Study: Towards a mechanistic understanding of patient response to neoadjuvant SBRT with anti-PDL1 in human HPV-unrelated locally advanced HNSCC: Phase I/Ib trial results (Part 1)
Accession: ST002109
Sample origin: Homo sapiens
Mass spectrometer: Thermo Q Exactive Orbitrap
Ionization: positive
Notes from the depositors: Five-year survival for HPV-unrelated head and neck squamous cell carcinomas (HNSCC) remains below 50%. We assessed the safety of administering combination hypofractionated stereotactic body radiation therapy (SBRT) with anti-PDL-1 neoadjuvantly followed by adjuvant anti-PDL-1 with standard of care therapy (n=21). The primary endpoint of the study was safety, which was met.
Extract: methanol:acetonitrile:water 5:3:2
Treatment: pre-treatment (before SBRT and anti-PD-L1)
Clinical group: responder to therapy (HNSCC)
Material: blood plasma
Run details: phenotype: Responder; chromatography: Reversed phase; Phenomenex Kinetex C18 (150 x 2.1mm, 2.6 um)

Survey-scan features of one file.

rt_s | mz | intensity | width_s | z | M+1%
35 | 72.010 | 4.3e5 | 1 | - | -
35 | 427.068 | 4.2e5 | 4 | 1 | 26
35 | 408.919 | 4.2e5 | 2 | - | -
35 | 82.020 | 4.1e5 | 1 | - | -
35 | 111.537 | 4.1e5 | 1 | - | -
35 | 501.086 | 3.9e5 | 4 | 1 | 42
35 | 106.029 | 3.7e5 | 1 | - | -
35 | 126.537 | 3.1e5 | 1 | - | -
36 | 304.896 | 4.9e6 | 2 | 1 | 5
36 | 356.909 | 2.6e6 | 2 | - | -
36 | 424.896 | 2.5e6 | 2 | 1 | 9
36 | 440.870 | 1.8e6 | 2 | - | -
36 | 492.884 | 1.5e6 | 2 | - | -
36 | 508.858 | 1.2e6 | 2 | - | -
36 | 560.871 | 1.2e6 | 2 | - | -
36 | 320.870 | 1.1e6 | 2 | - | -
36 | 576.845 | 9.8e5 | 2 | - | -
36 | 628.858 | 9.5e5 | 2 | - | -
36 | 456.844 | 6.0e5 | 2 | - | -
36 | 524.832 | 4.6e5 | 2 | - | -
36 | 706.802 | 3.9e5 | 1 | - | -
36 | 826.802 | 3.2e5 | 1 | - | -
36 | 696.845 | 8.0e5 | 2 | - | -
36 | 644.832 | 7.9e5 | 2 | - | -
36 | 712.820 | 7.0e5 | 2 | - | -
36 | 780.807 | 5.4e5 | 2 | - | -
36 | 764.833 | 5.0e5 | 2 | - | -
36 | 848.794 | 4.0e5 | 1 | - | -
36 | 728.793 | 3.7e5 | 1 | - | -
36 | 916.782 | 3.6e5 | 2 | - | -
36 | 660.807 | 3.5e5 | 2 | - | -
36 | 832.820 | 3.4e5 | 2 | - | -
36 | 592.819 | 3.4e5 | 2 | - | -
36 | 388.857 | 3.3e5 | 2 | - | -
36 | 337.075 | 3.2e5 | 4 | - | -
36 | 796.781 | 3.1e5 | 1 | - | -
36 | 191.077 | 6.0e5 | 3 | - | -
36 | 169.095 | 4.1e5 | 4 | - | -
36 | 177.061 | 3.8e5 | 3 | - | -
37 | 702.863 | 1.3e6 | 2 | 1 | 14
37 | 770.850 | 8.7e5 | 2 | - | -
37 | 838.837 | 6.5e5 | 2 | - | -
37 | 906.825 | 3.8e5 | 2 | - | -
37 | 226.951 | 4.1e7 | 2 | 1 | 4
37 | 242.925 | 3.7e7 | 2 | 1 | 4
37 | 90.977 | 2.9e7 | 3 | 1 | 1
37 | 158.964 | 1.4e7 | 2 | 1 | 2
37 | 258.899 | 1.4e7 | 2 | 1 | 3
37 | 122.925 | 1.4e7 | 2 | 1 | 1
37 | 446.887 | 8.6e6 | 2 | 1 | 8
37 | 378.900 | 8.4e6 | 2 | 1 | 5
37 | 106.951 | 8.3e6 | 2 | - | -
37 | 174.938 | 7.0e6 | 2 | 1 | 2
37 | 430.914 | 6.7e6 | 2 | 1 | 7
37 | 362.926 | 6.6e6 | 2 | 1 | 7
37 | 514.875 | 5.0e6 | 2 | 1 | 9
37 | 310.913 | 4.9e6 | 2 | 1 | 5
37 | 462.861 | 4.8e6 | 2 | 1 | 7
37 | 394.874 | 4.6e6 | 2 | 1 | 6
37 | 498.901 | 3.9e6 | 2 | 1 | 8
37 | 582.862 | 3.8e6 | 2 | 1 | 8
37 | 274.873 | 3.6e6 | 2 | 1 | 4
37 | 530.849 | 3.2e6 | 2 | 1 | 7
37 | 294.939 | 3.2e6 | 2 | 1 | 4
37 | 650.849 | 3.1e6 | 2 | 1 | 9
37 | 190.912 | 3.0e6 | 2 | - | -
37 | 566.888 | 2.9e6 | 2 | 1 | 8
37 | 598.836 | 2.8e6 | 2 | 1 | 10
37 | 326.887 | 2.8e6 | 2 | 1 | 5
37 | 718.837 | 2.5e6 | 2 | 1 | 12
37 | 666.823 | 2.4e6 | 2 | 1 | 13
37 | 734.811 | 2.2e6 | 2 | 1 | 17
37 | 634.876 | 2.0e6 | 2 | 1 | 9
37 | 802.798 | 1.8e6 | 2 | 1 | 23
37 | 786.824 | 1.7e6 | 2 | 1 | 16
37 | 478.835 | 1.7e6 | 2 | - | -
37 | 410.848 | 1.5e6 | 2 | - | -
37 | 870.786 | 1.3e6 | 2 | 1 | 22
37 | 682.797 | 1.3e6 | 2 | - | -
37 | 614.810 | 1.2e6 | 2 | - | -
37 | 546.823 | 1.2e6 | 2 | - | -
37 | 854.811 | 1.2e6 | 2 | - | -
37 | 750.785 | 1.1e6 | 2 | - | -
37 | 818.772 | 1.0e6 | 2 | 1 | 21
37 | 886.759 | 8.4e5 | 2 | 1 | 23
37 | 342.860 | 7.7e5 | 2 | - | -
37 | 922.799 | 7.3e5 | 2 | 1 | 18
37 | 132.003 | 7.2e5 | 2 | - | -
37 | 938.773 | 7.0e5 | 2 | - | -
37 | 270.977 | 6.8e5 | 3 | - | -
37 | 108.949 | 6.8e5 | 2 | - | -
37 | 161.128 | 6.5e5 | 4 | - | -
37 | 286.951 | 5.7e5 | 3 | - | -
37 | 954.747 | 5.5e5 | 2 | - | -
37 | 768.803 | 5.3e5 | 1 | 1 | 32
37 | 776.793 | 5.3e5 | 1 | 1 | 32
37 | 692.831 | 5.2e5 | 2 | - | -
37 | 760.817 | 5.0e5 | 2 | 1 | 31
37 | 794.811 | 4.8e5 | 1 | - | -
37 | 726.823 | 4.5e5 | 2 | 1 | 44
37 | 192.910 | 4.5e5 | 2 | - | -
37 | 206.886 | 4.4e5 | 2 | - | -
37 | 836.791 | 4.0e5 | 1 | 1 | 33
37 | 185.042 | 3.9e5 | 4 | - | -
37 | 844.779 | 3.8e5 | 2 | 1 | 35
37 | 189.160 | 3.8e5 | 2 | - | -
37 | 105.043 | 3.7e5 | 3 | - | -
37 | 834.746 | 3.6e5 | 1 | - | -
37 | 480.833 | 3.6e5 | 2 | - | -
37 | 902.734 | 3.5e5 | 1 | - | -
37 | 630.784 | 3.4e5 | 2 | - | -
37 | 700.817 | 3.4e5 | 1 | - | -
37 | 178.059 | 3.4e5 | 4 | - | -
37 | 698.772 | 3.3e5 | 1 | - | -
37 | 752.830 | 3.3e5 | 1 | - | -
37 | 912.767 | 3.2e5 | 1 | - | -
37 | 810.785 | 3.1e5 | 1 | - | -
37 | 412.846 | 3.1e5 | 2 | - | -
37 | 616.808 | 3.0e5 | 1 | - | -
37 | 175.119 | 1.1e6 | 5 | 1 | 6
37 | 575.105 | 4.9e5 | 4 | 1 | 41
37 | 255.978 | 4.1e5 | 2 | - | -
37 | 708.806 | 3.7e5 | 2 | - | -
37 | 271.952 | 3.6e5 | 1 | - | -
37 | 766.759 | 3.6e5 | 2 | - | -
37 | 649.124 | 3.1e5 | 4 | 1 | 64
37 | 232.897 | 2.5e6 | 1 | - | -
37 | 216.923 | 2.4e6 | 2 | - | -
37 | 248.870 | 1.2e6 | 1 | - | -
37 | 327.015 | 1.1e6 | 1 | - | -
37 | 234.894 | 9.0e5 | 1 | - | -
37 | 342.989 | 8.3e5 | 1 | - | -
37 | 368.871 | 7.8e5 | 1 | - | -
37 | 436.859 | 7.8e5 | 1 | - | -
37 | 420.885 | 6.2e5 | 1 | - | -
37 | 352.897 | 6.2e5 | 1 | - | -
37 | 504.846 | 6.0e5 | 1 | - | -
37 | 250.868 | 5.7e5 | 1 | - | -
37 | 120.003 | 5.7e5 | 2 | - | -
37 | 150.977 | 5.5e5 | 3 | - | -
37 | 149.993 | 4.0e5 | 2 | - | -
37 | 410.976 | 3.8e5 | 1 | - | -
37 | 640.820 | 3.8e5 | 1 | - | -
37 | 269.993 | 3.8e5 | 1 | - | -
37 | 285.967 | 3.4e5 | 1 | - | -
38 | 104.107 | 1.2e7 | 1 | 1 | 6
38 | 219.026 | 1.1e7 | 2 | 1 | 7
38 | 225.034 | 6.5e6 | 2 | 1 | 6
38 | 184.094 | 5.7e6 | 1 | - | -
38 | 207.014 | 3.4e6 | 2 | 1 | 6
38 | 200.068 | 2.4e6 | 1 | 1 | 8
38 | 241.008 | 2.1e6 | 1 | - | -
38 | 112.896 | 1.8e6 | 2 | - | -
38 | 271.040 | 1.2e6 | 2 | - | -
38 | 165.013 | 1.1e6 | 2 | - | -
38 | 104.993 | 9.9e5 | 2 | - | -
38 | 134.019 | 9.8e5 | 2 | - | -
38 | 287.014 | 7.8e5 | 1 | - | -
38 | 180.003 | 7.7e5 | 2 | - | -
38 | 125.021 | 5.5e5 | 1 | - | -
38 | 120.966 | 5.1e5 | 2 | - | -
38 | 233.001 | 4.7e5 | 1 | - | -
38 | 222.988 | 4.6e5 | 2 | - | -
38 | 150.014 | 4.4e5 | 2 | - | -
38 | 339.027 | 3.8e5 | 1 | - | -
38 | 162.112 | 4.2e7 | 1 | 1 | 8
38 | 114.067 | 3.2e7 | 1 | 1 | 4
38 | 169.058 | 9.4e6 | 3 | 1 | 6
38 | 191.040 | 7.5e6 | 2 | 1 | 6
38 | 90.056 | 7.2e6 | 2 | 1 | 4
38 | 136.048 | 4.2e6 | 1 | - | -
38 | 120.066 | 3.5e6 | 2 | 1 | 5
38 | 76.077 | 1.9e6 | 1 | - | -
38 | 96.922 | 1.9e6 | 4 | - | -
38 | 164.029 | 1.4e6 | 2 | - | -
38 | 152.032 | 1.0e6 | 3 | - | -
38 | 152.022 | 9.9e5 | 2 | - | -
38 | 176.103 | 8.3e5 | 2 | - | -
38 | 114.893 | 5.2e5 | 2 | - | -
38 | 98.919 | 5.0e5 | 4 | - | -
38 | 177.025 | 4.5e5 | 2 | - | -
38 | 264.973 | 4.1e5 | 2 | - | -
38 | 106.050 | 3.9e5 | 4 | - | -
38 | 169.986 | 3.7e5 | 2 | - | -
38 | 222.868 | 3.3e5 | 1 | - | -
38 | 328.998 | 3.2e5 | 1 | - | -
38 | 359.091 | 3.2e5 | 1 | - | -
38 | 399.090 | 3.0e5 | 2 | - | -
38 | 203.052 | 5.7e7 | 2 | 1 | 7
38 | 132.077 | 1.7e7 | 1 | 1 | 5
38 | 130.050 | 1.7e7 | 4 | 1 | 5
38 | 147.076 | 1.6e7 | 4 | 1 | 6
38 | 140.068 | 1.4e7 | 1 | 1 | 5
38 | 129.066 | 6.0e6 | 1 | - | -
38 | 383.116 | 5.3e6 | 2 | 1 | 13
38 | 156.042 | 4.8e6 | 1 | - | -
38 | 148.060 | 3.3e6 | 2 | 1 | 5
38 | 104.071 | 2.3e6 | 2 | - | -
38 | 261.011 | 1.9e6 | 2 | - | -
38 | 244.079 | 1.8e6 | 2 | 1 | 10
38 | 205.068 | 1.7e6 | 2 | - | -
38 | 151.048 | 1.5e6 | 2 | - | -
38 | 74.097 | 1.3e6 | 7 | - | -
38 | 185.032 | 1.3e6 | 3 | - | -
38 | 318.970 | 1.1e6 | 1 | - | -
38 | 102.055 | 1.1e6 | 4 | - | -
38 | 84.045 | 1.0e6 | 8 | - | -
38 | 198.085 | 8.0e5 | 2 | - | -
38 | 122.027 | 7.9e5 | 2 | - | -
38 | 248.999 | 7.9e5 | 2 | - | -
38 | 192.024 | 7.1e5 | 2 | - | -
38 | 320.967 | 6.5e5 | 1 | - | -
38 | 155.043 | 5.8e5 | 3 | - | -
38 | 263.007 | 5.7e5 | 1 | - | -
38 | 175.058 | 4.8e5 | 1 | - | -
38 | 441.074 | 4.8e5 | 1 | - | -
38 | 198.862 | 4.7e5 | 1 | - | -
38 | 196.865 | 4.7e5 | 1 | - | -
38 | 151.039 | 4.6e5 | 3 | - | -
38 | 200.044 | 4.4e5 | 2 | - | -
38 | 334.943 | 4.3e5 | 1 | - | -
38 | 212.839 | 4.1e5 | 1 | - | -
38 | 214.836 | 4.1e5 | 1 | - | -
38 | 378.925 | 3.9e5 | 1 | - | -
38 | 276.985 | 3.7e5 | 1 | - | -
38 | 365.105 | 3.6e5 | 2 | - | -
38 | 158.040 | 3.5e5 | 1 | - | -
38 | 214.006 | 3.5e5 | 1 | - | -
38 | 138.906 | 3.4e5 | 4 | - | -
38 | 170.042 | 3.3e5 | 2 | - | -
38 | 290.075 | 3.1e5 | 1 | - | -
39 | 116.071 | 9.7e7 | 2 | 1 | 6
39 | 70.066 | 5.0e6 | 2 | 1 | 5
39 | 146.118 | 2.0e6 | 2 | - | -
39 | 138.053 | 1.3e6 | 2 | - | -
39 | 160.034 | 9.8e5 | 1 | - | -
39 | 138.055 | 8.0e5 | 2 | - | -
39 | 276.119 | 5.2e5 | 2 | - | -
39 | 83.022 | 5.0e5 | 2 | - | -
39 | 117.068 | 3.6e5 | 2 | - | -
39 | 118.086 | 1.2e8 | 2 | 1 | 6
39 | 204.123 | 7.2e7 | 1 | 1 | 10
39 | 72.082 | 3.5e7 | 1 | 1 | 5
39 | 182.081 | 2.8e7 | 1 | 1 | 10
39 | 130.086 | 7.9e6 | 2 | 1 | 7
39 | 160.133 | 7.5e6 | 1 | 1 | 8
39 | 133.032 | 3.5e6 | 1 | - | -
39 | 193.097 | 2.2e6 | 1 | 1 | 8
39 | 102.128 | 2.1e6 | 1 | - | -
39 | 159.028 | 2.1e6 | 1 | - | -
39 | 123.044 | 2.0e6 | 1 | - | -
39 | 226.045 | 1.8e6 | 1 | - | -
39 | 212.999 | 1.4e6 | 1 | - | -
39 | 119.016 | 1.3e6 | 1 | - | -
39 | 148.097 | 1.1e6 | 2 | - | -
39 | 185.165 | 1.1e6 | 1 | - | -
39 | 270.958 | 1.1e6 | 1 | - | -
39 | 139.050 | 9.6e5 | 1 | - | -
39 | 229.118 | 9.1e5 | 1 | - | -
39 | 187.058 | 7.8e5 | 1 | - | -
39 | 173.092 | 7.6e5 | 1 | - | -
39 | 267.058 | 6.9e5 | 1 | - | -
39 | 286.932 | 6.5e5 | 1 | - | -
39 | 248.976 | 6.4e5 | 1 | - | -
39 | 85.029 | 6.3e5 | 2 | - | -
39 | 175.108 | 5.9e5 | 2 | - | -
39 | 189.123 | 4.6e5 | 1 | - | -
39 | 233.982 | 4.1e5 | 1 | - | -
39 | 119.084 | 4.1e5 | 2 | - | -
39 | 192.159 | 3.8e5 | 1 | - | -
39 | 277.019 | 3.8e5 | 2 | - | -
39 | 163.054 | 3.8e5 | 1 | - | -
39 | 194.118 | 3.8e5 | 1 | - | -
39 | 394.073 | 3.5e5 | 1 | - | -
39 | 102.067 | 3.5e5 | 5 | - | -
39 | 199.180 | 3.1e5 | 1 | - | -
39 | 247.042 | 3.1e5 | 2 | - | -
39 | 189.073 | 3.0e5 | 2 | - | -
39 | 132.102 | 9.9e7 | 2 | 1 | 7
39 | 86.097 | 3.7e7 | 2 | 1 | 6
39 | 150.058 | 9.7e6 | 1 | 1 | 7
39 | 165.055 | 7.3e6 | 1 | 1 | 11
39 | 169.036 | 6.2e6 | 1 | - | -
39 | 217.082 | 6.2e6 | 4 | 1 | 9
39 | 136.076 | 6.1e6 | 1 | 1 | 10
39 | 137.046 | 4.2e6 | 1 | - | -
39 | 239.064 | 3.5e6 | 3 | 1 | 9
39 | 231.084 | 3.1e6 | 1 | - | -
39 | 229.155 | 3.1e6 | 1 | 1 | 13
39 | 144.102 | 2.0e6 | 2 | - | -
39 | 148.043 | 1.7e6 | 2 | - | -
39 | 176.066 | 1.5e6 | 2 | - | -
39 | 172.977 | 1.4e6 | 1 | - | -
39 | 76.040 | 1.3e6 | 70 | - | -
39 | 218.139 | 1.1e6 | 1 | - | -
39 | 104.053 | 9.3e5 | 1 | - | -
39 | 119.049 | 8.1e5 | 1 | - | -
39 | 261.046 | 8.0e5 | 3 | - | -
39 | 189.087 | 6.5e5 | 5 | - | -
39 | 137.987 | 6.2e5 | 1 | - | -
39 | 241.031 | 6.1e5 | 4 | - | -
39 | 241.154 | 5.9e5 | 1 | - | -
39 | 255.038 | 5.8e5 | 3 | - | -
39 | 177.102 | 5.7e5 | 1 | - | -
39 | 175.002 | 5.3e5 | 1 | - | -
39 | 84.082 | 5.2e5 | 7 | - | -
39 | 133.061 | 4.8e5 | 4 | - | -
39 | 248.149 | 4.6e5 | 1 | - | -
39 | 158.118 | 4.5e5 | 1 | - | -
39 | 115.039 | 3.9e5 | 67 | - | -
39 | 126.022 | 3.9e5 | 4 | - | -
39 | 154.990 | 3.7e5 | 2 | - | -
39 | 265.023 | 3.7e5 | 3 | - | -
39 | 241.104 | 3.7e5 | 10 | - | -
39 | 154.084 | 3.5e5 | 2 | - | -
39 | 192.039 | 3.4e5 | 2 | - | -
39 | 186.112 | 3.4e5 | 1 | - | -
39 | 247.058 | 3.3e5 | 1 | - | -
39 | 143.034 | 3.3e5 | 69 | - | -
39 | 215.016 | 3.2e5 | 1 | - | -
40 | 166.086 | 6.0e6 | 3 | 1 | 10
40 | 80.949 | 2.4e6 | 4 | - | -
40 | 173.078 | 2.3e6 | 2 | 1 | 7
40 | 135.003 | 2.1e6 | 2 | - | -
40 | 217.105 | 1.6e6 | 2 | 1 | 9
40 | 172.133 | 1.1e6 | 2 | - | -
40 | 188.071 | 9.8e5 | 2 | - | -
40 | 205.097 | 9.8e5 | 2 | - | -
40 | 82.946 | 9.6e5 | 4 | - | -
40 | 167.013 | 8.0e5 | 2 | - | -
40 | 261.131 | 5.9e5 | 2 | - | -
40 | 239.149 | 4.9e5 | 3 | - | -
40 | 151.096 | 4.2e5 | 9 | - | -
40 | 151.035 | 3.3e5 | 2 | - | -
40 | 178.009 | 5.2e5 | 3 | - | -
40 | 88.040 | 6.5e5 | 4 | - | -
41 | 323.011 | 1.0e6 | 2 | 1 | 8
41 | 180.904 | 9.9e5 | 2 | - | -
41 | 134.045 | 9.0e5 | 5 | - | -
41 | 124.040 | 3.9e5 | 63 | - | -
41 | 74.061 | 5.3e6 | 7 | 1 | 4
41 | 142.948 | 4.2e6 | 3 | - | -
41 | 164.930 | 1.9e6 | 2 | - | -
41 | 158.922 | 1.2e6 | 3 | - | -
41 | 198.097 | 8.6e5 | 5 | - | -
41 | 195.123 | 7.9e5 | 5 | - | -
41 | 262.907 | 5.9e5 | 3 | - | -
41 | 101.071 | 4.5e5 | 7 | - | -
41 | 86.061 | 3.5e5 | 23 | - | -
41 | 278.881 | 3.2e5 | 2 | - | -
41 | 180.087 | 3.0e5 | 5 | - | -
42 | 79.022 | 2.2e6 | 11 | - | -
42 | 136.062 | 1.4e6 | 69 | - | -
42 | 88.076 | 6.4e5 | 8 | - | -
43 | 98.985 | 8.8e6 | 5 | - | -
43 | 140.011 | 2.4e6 | 4 | 1 | 2
43 | 205.118 | 1.6e6 | 5 | 1 | 9
43 | 191.103 | 1.3e6 | 4 | 1 | 6
43 | 177.087 | 8.3e5 | 6 | 1 | 6
43 | 205.082 | 5.6e5 | 4 | 1 | 8
43 | 126.055 | 4.5e5 | 65 | - | -
43 | 131.011 | 3.6e5 | 5 | - | -
43 | 219.097 | 3.5e5 | 4 | - | -
43 | 263.124 | 3.3e5 | 4 | - | -
43 | 146.081 | 3.3e5 | 69 | - | -
43 | 323.980 | 3.0e5 | 5 | - | -
43 | 201.984 | 3.0e5 | 5 | - | -
43 | 110.060 | 3.0e5 | 68 | - | -
43 | 249.108 | 3.8e6 | 4 | 1 | 10
43 | 235.092 | 2.1e6 | 4 | 1 | 8
43 | 162.076 | 3.1e5 | 5 | - | -
44 | 146.027 | 5.3e5 | 5 | - | -
44 | 177.102 | 1.2e6 | 4 | 1 | 11
45 | 123.056 | 6.3e5 | 63 | - | -
45 | 297.082 | 5.2e5 | 69 | - | -
47 | 127.039 | 1.5e6 | 67 | - | -
48 | 166.053 | 4.6e5 | 8 | - | -
49 | 381.986 | 5.2e5 | 8 | 1 | 14
49 | 165.055 | 4.2e5 | 7 | 1 | 9
50 | 182.081 | 1.6e6 | 7 | 1 | 9
51 | 132.102 | 9.1e6 | 11 | 1 | 7
51 | 86.097 | 3.5e6 | 10 | 1 | 6
51 | 215.016 | 1.2e6 | 4 | 1 | 8
51 | 210.061 | 6.2e5 | 5 | 1 | 6
53 | 172.977 | 3.7e5 | 17 | - | -
65 | 167.013 | 6.6e5 | 42 | - | -
65 | 125.986 | 4.8e5 | 44 | - | -
67 | 158.003 | 3.3e5 | 42 | - | -
69 | 120.081 | 1.3e6 | 22 | 1 | 10
69 | 166.086 | 2.7e6 | 22 | 1 | 9
69 | 199.988 | 3.7e5 | 36 | - | -
73 | 100.076 | 7.0e5 | 25 | - | -
73 | 90.527 | 6.1e5 | 50 | - | -
73 | 143.997 | 3.4e5 | 43 | - | -
78 | 158.961 | 6.1e5 | 38 | - | -
78 | 99.532 | 3.4e5 | 44 | - | -
86 | 149.023 | 3.5e5 | 68 | - | -
87 | 104.107 | 1.7e6 | 7 | 1 | 5
87 | 145.050 | 1.6e6 | 67 | 1 | 7
87 | 223.064 | 1.4e6 | 69 | - | -
